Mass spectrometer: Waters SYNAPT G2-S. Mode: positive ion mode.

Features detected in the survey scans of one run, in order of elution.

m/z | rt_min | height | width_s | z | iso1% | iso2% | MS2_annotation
144.992 | 0.56 | 4.4e3 | 12 | - | - | - |
170.093 | 0.62 | 7.6e4 | 15 | - | - | - |
109.077 | 0.62 | 9.2e3 | 12 | - | - | - |
130.087 | 0.62 | 5.8e3 | 20 | - | - | - |
114.067 | 0.70 | 3.1e5 | 17 | - | - | - |
160.097 | 0.70 | 3.0e5 | 17 | - | - | - | C7H14NO3+
141.066 | 0.70 | 3.7e4 | 20 | - | - | - |
118.087 | 0.70 | 3.7e4 | 20 | - | - | - |
152.022 | 0.70 | 3.2e4 | 29 | - | - | - |
144.103 | 0.76 | 2.8e6 | 12 | 1 | 6 | - |
166.085 | 0.76 | 7.4e3 | 22 | - | - | - |
314.085 | 0.76 | 7.0e3 | 12 | - | - | - |
124.088 | 0.76 | 6.8e3 | 22 | - | - | - |
182.058 | 0.76 | 5.8e3 | 22 | - | - | - |
164.921 | 0.76 | 5.5e3 | 17 | - | - | - |
187.058 | 0.76 | 5.0e3 | 12 | - | - | - |
110.060 | 0.76 | 4.4e3 | 24 | - | - | - |
171.077 | 0.76 | 4.3e3 | 12 | - | - | - |
203.053 | 0.76 | 4.2e3 | 17 | - | - | - |
102.055 | 0.76 | 3.6e3 | 12 | - | - | - |
332.096 | 0.76 | 2.8e3 | 24 | - | - | - |
153.066 | 0.84 | 8.6e4 | 17 | - | - | - |
142.087 | 0.84 | 5.6e4 | 13 | - | - | - |
144.066 | 0.84 | 5.0e4 | 17 | - | - | - |
344.059 | 0.84 | 3.2e4 | 25 | - | - | - |
146.081 | 0.84 | 2.7e4 | 22 | - | - | - |
136.040 | 0.84 | 1.9e4 | 17 | - | - | - |
182.080 | 0.84 | 1.8e4 | 29 | 1 | 8 | - |
158.118 | 0.84 | 1.4e4 | 13 | - | - | - |
130.050 | 0.84 | 9.0e3 | 17 | - | - | - |
124.076 | 0.84 | 8.9e3 | 17 | - | - | - |
168.064 | 0.84 | 7.9e3 | 13 | - | - | - |
116.071 | 0.84 | 7.5e3 | 17 | - | - | - |
128.071 | 0.84 | 7.1e3 | 17 | - | - | - |
100.076 | 0.84 | 6.3e3 | 17 | - | - | - |
217.155 | 0.84 | 5.6e3 | 25 | - | - | - |
125.071 | 0.84 | 5.3e3 | 17 | - | - | - |
169.061 | 0.84 | 4.2e3 | 17 | - | - | - |
146.118 | 0.84 | 4.1e3 | 17 | - | - | - |
276.070 | 0.84 | 4.1e3 | 20 | - | - | - |
140.071 | 0.84 | 4.0e3 | 17 | - | - | - |
204.086 | 0.84 | 3.9e3 | 13 | - | - | - |
112.076 | 0.84 | 3.8e3 | 24 | - | - | - |
160.134 | 0.84 | 3.6e3 | 17 | - | - | - |
152.057 | 0.84 | 3.5e3 | 20 | - | - | - |
217.130 | 0.84 | 3.3e3 | 13 | - | - | - |
158.093 | 0.84 | 3.3e3 | 17 | - | - | - |
114.056 | 0.84 | 3.3e3 | 13 | - | - | - |
227.102 | 0.84 | 3.1e3 | 17 | - | - | - |
143.118 | 0.84 | 3.1e3 | 13 | - | - | - |
248.113 | 0.84 | 2.9e3 | 13 | - | - | - |
101.060 | 0.84 | 2.9e3 | 17 | - | - | - |
170.081 | 0.84 | 2.8e3 | 13 | - | - | - |
167.032 | 0.84 | 2.4e3 | 13 | - | - | - |
172.097 | 0.84 | 2.4e3 | 25 | - | - | - |
186.077 | 0.84 | 2.4e3 | 17 | - | - | - |
126.092 | 0.84 | 2.1e3 | 13 | - | - | - |
215.016 | 0.90 | 9.7e4 | 20 | - | - | - |
267.059 | 0.90 | 7.0e3 | 12 | - | - | - |
312.116 | 0.90 | 5.8e3 | 12 | - | - | - |
290.135 | 0.90 | 4.7e3 | 20 | - | - | - |
252.972 | 0.90 | 2.5e3 | 20 | - | - | - |
201.956 | 0.98 | 1.3e4 | 20 | 1 | 9 | - |
393.983 | 0.98 | 1.2e4 | 15 | - | - | - |
340.103 | 0.98 | 1.0e4 | 20 | 1 | 18 | - |
236.998 | 0.98 | 1.0e4 | 20 | - | - | - |
423.008 | 0.98 | 6.1e3 | 15 | - | - | - |
437.973 | 0.98 | 2.8e3 | 15 | - | - | - |
132.988 | 0.98 | 2.2e3 | 12 | - | - | - |
247.108 | 1.04 | 3.2e3 | 15 | - | - | - |
389.131 | 1.04 | 2.5e3 | 20 | - | - | - |
367.150 | 1.10 | 2.4e4 | 20 | 1 | 20 | 4 |
146.082 | 1.10 | 1.9e4 | 15 | - | - | - |
119.050 | 1.10 | 4.8e3 | 12 | - | - | - |
165.055 | 1.10 | 4.6e3 | 15 | - | - | - |
157.014 | 1.10 | 4.1e3 | 15 | - | - | - |
212.054 | 1.10 | 3.8e3 | 15 | - | - | - |
407.116 | 1.10 | 3.1e3 | 15 | - | - | - |
180.102 | 1.10 | 2.5e3 | 28 | - | - | - |
230.012 | 1.10 | 2.3e3 | 15 | - | - | - |
197.006 | 1.10 | 2.1e3 | 20 | - | - | - |
241.155 | 1.18 | 2.3e4 | 31 | - | - | - |
139.003 | 1.18 | 1.4e4 | 16 | 1 | 8 | - |
216.033 | 1.18 | 1.3e4 | 13 | - | - | - |
284.020 | 1.18 | 9.9e3 | 13 | - | - | - |
136.076 | 1.18 | 9.3e3 | 16 | - | - | - |
290.160 | 1.18 | 8.9e3 | 20 | 1 | 16 | - |
231.084 | 1.18 | 6.5e3 | 20 | 1 | 7 | - |
306.002 | 1.18 | 4.2e3 | 13 | - | - | - |
199.108 | 1.18 | 3.9e3 | 23 | - | - | - |
303.070 | 1.18 | 3.3e3 | 16 | - | - | - |
217.118 | 1.18 | 3.2e3 | 28 | - | - | - |
194.043 | 1.18 | 3.0e3 | 16 | - | - | - |
157.098 | 1.18 | 2.2e3 | 28 | - | - | - |
181.097 | 1.18 | 2.1e3 | 20 | - | - | - |
112.051 | 1.18 | 2.1e3 | 40 | - | - | - |
239.100 | 1.23 | 2.4e4 | 13 | - | - | - |
185.067 | 1.23 | 7.6e3 | 16 | - | - | - |
247.129 | 1.23 | 7.1e3 | 16 | - | - | - |
157.073 | 1.23 | 5.7e3 | 16 | - | - | - |
169.098 | 1.23 | 3.6e3 | 13 | - | - | - |
227.078 | 1.23 | 2.6e3 | 16 | - | - | - |
325.053 | 1.23 | 2.5e3 | 20 | - | - | - |
151.062 | 1.31 | 4.1e3 | 16 | - | - | - |
367.063 | 1.31 | 2.3e3 | 24 | 1 | 27 | - |
136.932 | 1.31 | 2.2e3 | 56 | - | - | - |
260.058 | 1.31 | 2.1e3 | 20 | - | - | - |
136.062 | 1.31 | 2.1e3 | 16 | - | - | - |
174.124 | 1.37 | 5.2e4 | 20 | 1 | 8 | - |
326.087 | 1.37 | 2.0e4 | 16 | 1 | 16 | - |
136.040 | 1.37 | 8.2e3 | 16 | - | - | - |
348.069 | 1.37 | 4.0e3 | 16 | - | - | - |
154.050 | 1.37 | 2.9e3 | 16 | - | - | - |
153.066 | 1.45 | 3.8e4 | 15 | 1 | 8 | - |
144.066 | 1.45 | 1.8e4 | 15 | - | - | - |
173.079 | 1.45 | 1.1e4 | 15 | - | - | - |
110.061 | 1.45 | 3.2e3 | 15 | - | - | - |
218.081 | 1.45 | 3.1e3 | 15 | - | - | - |
190.017 | 1.45 | 2.4e3 | 16 | - | - | - |
187.058 | 1.45 | 2.3e3 | 23 | - | - | - |
261.098 | 1.45 | 2.0e3 | 20 | - | - | - |
182.068 | 1.50 | 1.8e4 | 16 | - | - | - |
276.144 | 1.50 | 1.6e4 | 16 | - | - | - |
343.063 | 1.50 | 9.7e3 | 16 | - | - | - |
168.064 | 1.50 | 7.3e3 | 23 | - | - | - |
181.050 | 1.50 | 5.0e3 | 12 | - | - | - |
166.050 | 1.50 | 3.7e3 | 16 | - | - | - |
203.082 | 1.56 | 1.2e4 | 15 | - | - | - |
218.139 | 1.56 | 8.8e3 | 15 | - | - | - |
257.113 | 1.56 | 7.0e3 | 20 | 1 | 16 | - |
175.087 | 1.56 | 5.6e3 | 15 | - | - | - |
407.115 | 1.56 | 5.5e3 | 15 | - | - | - |
130.066 | 1.56 | 3.4e3 | 15 | - | - | - |
157.076 | 1.56 | 3.3e3 | 15 | - | - | - |
145.050 | 1.56 | 3.0e3 | 15 | - | - | - |
251.136 | 1.56 | 3.0e3 | 16 | - | - | - |
232.064 | 1.56 | 2.9e3 | 12 | - | - | - |
158.060 | 1.56 | 2.6e3 | 15 | - | - | - |
183.052 | 1.64 | 6.3e4 | 16 | - | - | - |
260.149 | 1.64 | 5.5e3 | 12 | - | - | - |
155.056 | 1.64 | 4.4e3 | 28 | - | - | - |
227.126 | 1.64 | 4.3e3 | 25 | - | - | - |
252.073 | 1.64 | 3.8e3 | 44 | - | - | - |
139.051 | 1.64 | 3.4e3 | 12 | - | - | - |
140.070 | 1.64 | 3.4e3 | 28 | - | - | - |
271.093 | 1.64 | 2.7e3 | 12 | - | - | - |
384.114 | 1.64 | 2.6e3 | 56 | 1 | 21 | - |
265.085 | 1.64 | 1.9e3 | 16 | - | - | - |
180.088 | 1.70 | 3.6e4 | 16 | - | - | - |
154.050 | 1.70 | 1.9e4 | 25 | - | - | - |
262.165 | 1.70 | 1.3e4 | 12 | - | - | - |
150.092 | 1.70 | 7.2e3 | 21 | - | - | - |
125.024 | 1.70 | 4.9e3 | 21 | - | - | - |
334.112 | 1.70 | 4.8e3 | 16 | - | - | - |
167.057 | 1.78 | 1.5e5 | 12 | - | - | - |
239.100 | 1.78 | 1.0e5 | 20 | - | - | - |
227.103 | 1.78 | 7.7e3 | 29 | - | - | - |
112.076 | 1.78 | 6.0e3 | 17 | - | - | - |
169.036 | 1.78 | 5.8e3 | 12 | - | - | - |
346.222 | 1.78 | 5.8e3 | 20 | - | - | - |
165.066 | 1.78 | 5.6e3 | 13 | - | - | - |
312.129 | 1.78 | 5.4e3 | 17 | - | - | - |
201.074 | 1.78 | 3.8e3 | 32 | - | - | - |
158.081 | 1.78 | 3.7e3 | 21 | - | - | - |
210.076 | 1.78 | 2.5e3 | 37 | - | - | - |
120.081 | 1.84 | 9.9e4 | 20 | - | - | - |
340.103 | 1.84 | 3.6e4 | 28 | - | - | - |
290.160 | 1.84 | 2.4e4 | 20 | - | - | - |
166.085 | 1.84 | 1.5e4 | 40 | - | - | - |
118.087 | 1.84 | 1.4e4 | 17 | - | - | - |
182.080 | 1.84 | 1.1e4 | 20 | - | - | - |
217.105 | 1.84 | 9.5e3 | 12 | - | - | - |
169.098 | 1.84 | 8.7e3 | 20 | - | - | - |
256.118 | 1.84 | 8.7e3 | 17 | - | - | - |
325.053 | 1.84 | 8.2e3 | 17 | - | - | - |
247.108 | 1.84 | 6.4e3 | 12 | - | - | - |
192.066 | 1.84 | 6.1e3 | 17 | - | - | - |
221.092 | 1.84 | 6.1e3 | 32 | - | - | - |
150.056 | 1.84 | 4.9e3 | 20 | - | - | - |
138.092 | 1.84 | 3.5e3 | 17 | - | - | - |
353.084 | 1.84 | 3.4e3 | 69 | - | - | - |
251.101 | 1.84 | 3.2e3 | 20 | - | - | - |
230.081 | 1.84 | 3.1e3 | 25 | - | - | - |
137.046 | 1.84 | 3.0e3 | 43 | - | - | - |
209.093 | 1.84 | 2.9e3 | 20 | - | - | - |
199.058 | 1.84 | 2.8e3 | 17 | - | - | - |
302.160 | 1.92 | 9.2e4 | 15 | - | - | - |
197.067 | 1.92 | 7.9e4 | 20 | 1 | 10 | - |
129.055 | 1.92 | 2.3e4 | 12 | - | - | - |
303.095 | 1.92 | 2.0e4 | 20 | 1 | 16 | - |
170.081 | 1.92 | 9.3e3 | 12 | - | - | - |
184.097 | 1.92 | 9.0e3 | 15 | - | - | - |
248.094 | 1.92 | 8.9e3 | 15 | - | - | - |
192.102 | 1.92 | 7.0e3 | 15 | - | - | - |
238.107 | 1.92 | 6.0e3 | 20 | - | - | - |
381.079 | 1.92 | 5.0e3 | 15 | - | - | - |
183.077 | 1.92 | 4.6e3 | 24 | - | - | - |
252.086 | 1.92 | 4.5e3 | 44 | - | - | - |
240.122 | 1.92 | 3.8e3 | 37 | - | - | - |
237.123 | 1.92 | 3.7e3 | 20 | - | - | - |
224.128 | 1.92 | 3.4e3 | 20 | - | - | - |
194.118 | 1.92 | 3.4e3 | 29 | - | - | - |
107.050 | 1.92 | 3.4e3 | 15 | - | - | - |
264.087 | 1.92 | 3.0e3 | 17 | - | - | - |
234.076 | 1.92 | 3.0e3 | 20 | - | - | - |
299.110 | 1.92 | 2.8e3 | 24 | - | - | - |
218.081 | 1.92 | 2.7e3 | 33 | - | - | - |
213.074 | 1.92 | 2.6e3 | 29 | - | - | - |
178.087 | 1.92 | 2.6e3 | 24 | - | - | - |
164.107 | 1.92 | 2.6e3 | 15 | - | - | - |
220.097 | 1.92 | 2.6e3 | 24 | - | - | - |
224.092 | 1.92 | 2.3e3 | 33 | - | - | - |
222.076 | 1.92 | 2.3e3 | 40 | - | - | - |
253.068 | 1.92 | 2.2e3 | 40 | - | - | - |
152.108 | 1.92 | 2.2e3 | 24 | - | - | - |
241.069 | 1.92 | 2.2e3 | 15 | - | - | - |
181.073 | 1.98 | 3.5e5 | 20 | - | - | - | C7H9N4O2+
247.129 | 1.98 | 9.7e4 | 20 | - | - | - |
201.124 | 1.98 | 5.5e4 | 16 | - | - | - |
121.029 | 1.98 | 3.9e4 | 24 | - | - | - |
132.045 | 1.98 | 3.7e4 | 20 | - | - | - |
126.092 | 1.98 | 2.7e4 | 25 | - | - | - |
275.110 | 1.98 | 1.6e4 | 20 | - | - | - |
164.071 | 1.98 | 1.3e4 | 17 | - | - | - |
130.050 | 1.98 | 1.2e4 | 20 | - | - | - |
195.113 | 1.98 | 1.2e4 | 20 | - | - | - |
269.111 | 1.98 | 1.1e4 | 17 | - | - | - |
229.119 | 1.98 | 1.0e4 | 17 | - | - | - |
367.064 | 1.98 | 9.1e3 | 20 | - | - | - |
314.160 | 1.98 | 5.9e3 | 12 | - | - | - |
274.092 | 1.98 | 4.8e3 | 20 | - | - | - |
255.134 | 1.98 | 4.0e3 | 17 | - | - | - |
178.051 | 1.98 | 3.9e3 | 12 | - | - | - |
122.025 | 1.98 | 3.7e3 | 33 | - | - | - |
116.071 | 1.98 | 3.2e3 | 57 | - | - | - |
267.134 | 1.98 | 3.2e3 | 20 | - | - | - |
204.086 | 1.98 | 3.0e3 | 12 | - | - | - |
156.078 | 1.98 | 3.0e3 | 24 | - | - | - |
222.113 | 1.98 | 2.6e3 | 20 | - | - | - |
254.101 | 1.98 | 2.5e3 | 32 | - | - | - |
292.102 | 1.98 | 2.4e3 | 24 | - | - | - |
188.071 | 2.03 | 7.7e5 | 24 | - | - | - |
146.061 | 2.03 | 3.4e5 | 16 | - | - | - |
144.081 | 2.03 | 1.0e5 | 20 | - | - | - |
118.066 | 2.03 | 9.3e4 | 16 | - | - | - |
151.039 | 2.03 | 7.0e4 | 16 | - | - | - |
205.097 | 2.03 | 6.8e4 | 20 | - | - | - |
399.126 | 2.03 | 6.1e4 | 16 | 1 | 18 | - |
385.147 | 2.03 | 3.9e4 | 25 | 1 | 18 | - |
143.073 | 2.03 | 2.3e4 | 33 | - | - | - |
132.081 | 2.03 | 1.8e4 | 20 | - | - | - |
197.093 | 2.03 | 1.0e4 | 20 | - | - | - |
286.140 | 2.03 | 9.9e3 | 12 | - | - | - |
134.061 | 2.03 | 8.9e3 | 16 | - | - | - |
213.124 | 2.03 | 8.8e3 | 16 | - | - | - |
223.095 | 2.03 | 8.3e3 | 20 | - | - | - |
123.044 | 2.03 | 8.1e3 | 16 | - | - | - |
160.076 | 2.03 | 7.5e3 | 16 | - | - | - |
245.099 | 2.03 | 7.1e3 | 20 | - | - | - |
167.070 | 2.03 | 5.5e3 | 24 | - | - | - |
255.084 | 2.03 | 5.3e3 | 20 | - | - | - |
198.113 | 2.03 | 5.1e3 | 32 | - | - | - |
344.207 | 2.03 | 4.9e3 | 16 | - | - | - |
139.039 | 2.03 | 4.9e3 | 20 | - | - | - |
223.059 | 2.03 | 4.7e3 | 24 | - | - | - |
211.108 | 2.03 | 4.6e3 | 29 | - | - | - |
196.097 | 2.03 | 4.6e3 | 29 | - | - | - |
281.149 | 2.03 | 4.1e3 | 24 | - | - | - |
117.071 | 2.03 | 3.9e3 | 16 | - | - | - |
165.092 | 2.03 | 3.7e3 | 45 | - | - | - |
183.113 | 2.03 | 3.4e3 | 29 | - | - | - |
111.044 | 2.03 | 3.2e3 | 25 | - | - | - |
190.087 | 2.03 | 2.8e3 | 29 | - | - | - |
145.064 | 2.03 | 2.7e3 | 29 | - | - | - |
341.124 | 2.03 | 2.4e3 | 32 | - | - | - |
199.095 | 2.03 | 2.1e3 | 20 | - | - | - |
252.123 | 2.03 | 2.0e3 | 37 | - | - | - |
281.113 | 2.12 | 4.4e4 | 20 | - | - | - |
395.095 | 2.12 | 4.1e4 | 25 | 1 | 19 | - |
211.058 | 2.12 | 3.9e4 | 17 | - | - | - |
309.142 | 2.12 | 3.4e4 | 12 | - | - | - |
153.055 | 2.12 | 1.6e4 | 17 | - | - | - |
166.087 | 2.12 | 1.3e4 | 17 | - | - | - |
147.045 | 2.12 | 1.2e4 | 20 | - | - | - |
162.056 | 2.12 | 1.2e4 | 17 | - | - | - |
165.055 | 2.12 | 9.9e3 | 17 | - | - | - |
127.039 | 2.12 | 9.5e3 | 37 | - | - | - |
137.060 | 2.12 | 9.2e3 | 36 | - | - | - |
125.060 | 2.12 | 7.9e3 | 17 | - | - | - |
269.150 | 2.12 | 6.5e3 | 16 | - | - | - |
194.081 | 2.12 | 6.4e3 | 37 | - | - | - |
209.129 | 2.12 | 6.3e3 | 16 | - | - | - |
195.065 | 2.12 | 5.3e3 | 20 | - | - | - |
371.095 | 2.12 | 4.5e3 | 16 | - | - | - |
427.157 | 2.12 | 3.8e3 | 29 | - | - | - |
236.091 | 2.12 | 3.4e3 | 29 | - | - | - |
163.039 | 2.12 | 3.3e3 | 29 | - | - | - |
210.113 | 2.12 | 3.3e3 | 32 | - | - | - |
176.071 | 2.12 | 3.1e3 | 37 | - | - | - |
208.097 | 2.12 | 2.8e3 | 32 | - | - | - |
151.076 | 2.12 | 2.8e3 | 49 | - | - | - |
567.131 | 2.12 | 2.4e3 | 20 | - | - | - |
204.066 | 2.12 | 2.4e3 | 45 | - | - | - |
261.124 | 2.12 | 2.2e3 | 24 | - | - | - |
338.087 | 2.17 | 1.7e4 | 17 | - | - | - |
317.121 | 2.17 | 1.5e4 | 20 | - | - | - |
197.129 | 2.17 | 1.5e4 | 17 | - | - | - |
239.090 | 2.17 | 8.9e3 | 17 | - | - | - |
241.105 | 2.17 | 8.2e3 | 24 | - | - | - |
237.074 | 2.17 | 5.3e3 | 41 | - | - | - |
403.157 | 2.17 | 4.7e3 | 20 | - | - | - |
193.050 | 2.17 | 4.5e3 | 32 | - | - | - |
206.081 | 2.17 | 4.4e3 | 17 | - | - | - |
327.142 | 2.17 | 3.9e3 | 22 | - | - | - |
197.080 | 2.17 | 3.6e3 | 29 | - | - | - |
211.095 | 2.17 | 3.3e3 | 29 | - | - | - |
225.074 | 2.17 | 3.1e3 | 34 | - | - | - |
278.102 | 2.17 | 2.7e3 | 25 | - | - | - |
311.147 | 2.17 | 2.6e3 | 17 | - | - | - |
214.087 | 2.17 | 2.6e3 | 20 | - | - | - |
227.139 | 2.17 | 2.6e3 | 24 | - | - | - |
383.094 | 2.17 | 2.2e3 | 25 | - | - | - |
441.172 | 2.17 | 2.1e3 | 25 | - | - | - |
255.103 | 2.25 | 2.2e4 | 24 | - | - | - |
393.079 | 2.25 | 2.0e4 | 25 | - | - | - |
381.115 | 2.25 | 1.0e4 | 17 | 1 | 26 | - |
179.070 | 2.25 | 9.0e3 | 25 | - | - | - |
192.105 | 2.25 | 7.7e3 | 12 | - | - | - |
387.162 | 2.25 | 6.2e3 | 36 | - | - | - |
227.126 | 2.25 | 5.1e3 | 24 | - | - | - |
439.157 | 2.25 | 4.8e3 | 22 | 1 | 27 | - |
209.115 | 2.25 | 4.1e3 | 29 | - | - | - |
263.139 | 2.25 | 4.1e3 | 25 | - | - | - |
325.127 | 2.25 | 3.3e3 | 25 | - | - | - |
119.050 | 2.25 | 3.3e3 | 29 | - | - | - |
235.058 | 2.25 | 3.2e3 | 32 | - | - | - |
309.131 | 2.25 | 2.9e3 | 37 | - | - | - |
276.085 | 2.25 | 2.9e3 | 33 | - | - | - |
225.124 | 2.25 | 2.9e3 | 41 | - | - | - |
423.126 | 2.25 | 2.9e3 | 22 | - | - | - |
313.126 | 2.25 | 2.7e3 | 17 | - | - | - |
379.100 | 2.25 | 2.7e3 | 24 | - | - | - |
244.060 | 2.25 | 2.4e3 | 45 | - | - | - |
163.076 | 2.25 | 2.3e3 | 49 | - | - | - |
409.111 | 2.25 | 2.2e3 | 25 | - | - | - |
355.102 | 2.25 | 2.2e3 | 17 | - | - | - |
243.134 | 2.31 | 1.4e5 | 20 | - | - | - |
177.055 | 2.31 | 6.8e4 | 17 | 1 | 11 | - |
330.191 | 2.31 | 1.9e4 | 17 | - | - | - |
134.061 | 2.31 | 1.4e4 | 17 | - | - | - |
383.131 | 2.31 | 1.2e4 | 40 | 1 | 19 | - |
219.063 | 2.31 | 1.1e4 | 17 | - | - | - |
220.061 | 2.31 | 8.4e3 | 25 | - | - | - |
149.060 | 2.31 | 7.5e3 | 20 | - | - | - |
207.065 | 2.31 | 7.0e3 | 17 | - | - | - |
401.141 | 2.31 | 6.7e3 | 17 | - | - | - |
429.208 | 2.31 | 3.9e3 | 20 | - | - | - |
425.105 | 2.31 | 3.3e3 | 29 | - | - | - |
341.178 | 2.31 | 2.9e3 | 20 | - | - | - |
167.107 | 2.31 | 2.8e3 | 20 | - | - | - |
181.086 | 2.31 | 2.2e3 | 49 | - | - | - |
133.102 | 2.31 | 2.1e3 | 45 | - | - | - |
279.094 | 2.31 | 2.1e3 | 110 | - | - | - |
287.101 | 2.39 | 9.2e5 | 12 | - | - | - |
118.066 | 2.39 | 5.1e5 | 12 | - | - | - |
130.051 | 2.39 | 1.0e5 | 15 | 1 | 5 | - |
265.118 | 2.39 | 6.7e4 | 37 | - | - | - | C13H16N2O4 [M+H]+
164.071 | 2.39 | 4.1e4 | 15 | - | - | - |
145.029 | 2.39 | 3.8e4 | 12 | - | - | - |
274.068 | 2.39 | 3.4e4 | 20 | - | - | - |
152.071 | 2.39 | 2.9e4 | 15 | - | - | - |
123.045 | 2.39 | 2.5e4 | 15 | - | - | - |
248.091 | 2.39 | 1.9e4 | 20 | - | - | - |
186.054 | 2.39 | 1.8e4 | 12 | - | - | - |
136.076 | 2.39 | 1.7e4 | 20 | - | - | - |
129.067 | 2.39 | 1.5e4 | 15 | - | - | - |
397.110 | 2.39 | 1.3e4 | 20 | 1 | 26 | - |
180.066 | 2.39 | 1.1e4 | 20 | - | - | - |
147.078 | 2.39 | 9.4e3 | 15 | - | - | - |
117.034 | 2.39 | 9.3e3 | 12 | - | - | - |
350.086 | 2.39 | 7.4e3 | 20 | - | - | - |
293.101 | 2.39 | 6.6e3 | 15 | - | - | - |
309.084 | 2.39 | 6.4e3 | 12 | - | - | - |
271.078 | 2.39 | 3.2e3 | 25 | - | - | - |
263.090 | 2.39 | 2.1e3 | 54 | - | - | - |
266.120 | 2.45 | 2.2e4 | 12 | 1 | 29 | - |
316.123 | 2.45 | 1.0e4 | 37 | - | - | - |
221.079 | 2.45 | 8.4e3 | 17 | - | - | - |
105.071 | 2.45 | 5.1e3 | 20 | - | - | - |
359.132 | 2.45 | 3.7e3 | 49 | - | - | - |
183.102 | 2.45 | 2.9e3 | 32 | - | - | - |
231.064 | 2.45 | 2.8e3 | 66 | - | - | - |
156.102 | 2.45 | 2.1e3 | 41 | - | - | - |
146.061 | 2.51 | 1.5e4 | 15 | - | - | - |
283.115 | 2.51 | 1.1e4 | 32 | - | - | - |
425.178 | 2.51 | 6.4e3 | 32 | 1 | 28 | - |
174.054 | 2.51 | 4.1e3 | 20 | - | - | - |
110.061 | 2.51 | 3.4e3 | 37 | - | - | - |
393.114 | 2.51 | 2.4e3 | 20 | - | - | - |
302.196 | 2.59 | 4.8e4 | 17 | 1 | 17 | - |
